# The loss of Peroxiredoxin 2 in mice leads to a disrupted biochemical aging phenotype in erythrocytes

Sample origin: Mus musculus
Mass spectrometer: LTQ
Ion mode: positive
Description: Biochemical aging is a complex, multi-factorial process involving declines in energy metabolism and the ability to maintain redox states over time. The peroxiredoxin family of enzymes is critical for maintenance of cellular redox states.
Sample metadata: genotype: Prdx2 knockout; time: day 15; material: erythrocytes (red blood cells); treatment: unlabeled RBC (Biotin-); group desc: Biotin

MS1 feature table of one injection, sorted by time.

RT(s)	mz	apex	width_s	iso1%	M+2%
340	436.5	3.4e4	3	-	-
340	874.2	3.3e4	5	-	-
340	904.4	2.7e4	4	-	-
340	850.6	2.6e4	5	52	-
340	791.7	2.6e4	2	-	-
340	826.5	2.5e4	4	-	-
340	301.2	2.5e4	6	-	-
340	345.1	2.5e4	6	-	-
340	825.6	2.5e4	5	-	-
340	402.4	2.4e4	3	-	-
340	743.8	2.4e4	4	-	-
340	648.3	2.3e4	4	-	-
340	481.6	2.3e4	6	-	-
340	311.4	2.2e4	4	-	-
340	569.4	2.2e4	3	-	-
340	848.5	2.0e4	5	-	-
340	249.2	2.0e4	4	-	-
340	591.2	1.7e4	3	-	-
340	352.2	1.7e4	4	-	-
340	398.2	1.6e4	3	-	-
340	254.1	1.6e4	6	-	-
340	485.4	1.6e4	4	-	-
340	339.3	1.6e4	4	-	-
340	554.3	1.5e4	2	-	-
340	305.3	1.5e4	7	-	-
340	247.1	1.4e4	9	-	-
340	611.4	1.3e4	4	-	-
340	773.9	1.3e4	2	-	-
340	514.2	1.3e4	5	-	-
340	785.7	1.2e4	4	-	-
340	543.3	1.1e4	5	-	-
340	515.3	9.0e3	3	-	-
340	418.5	6.2e4	7	-	-
340	411.7	5.1e4	5	-	-
340	822.4	4.6e4	4	-	-
340	670.6	3.7e4	3	68	-
340	407.8	3.7e4	3	-	-
340	172.2	3.3e4	6	-	-
340	876.2	2.7e4	4	-	-
340	857.5	2.4e4	4	-	-
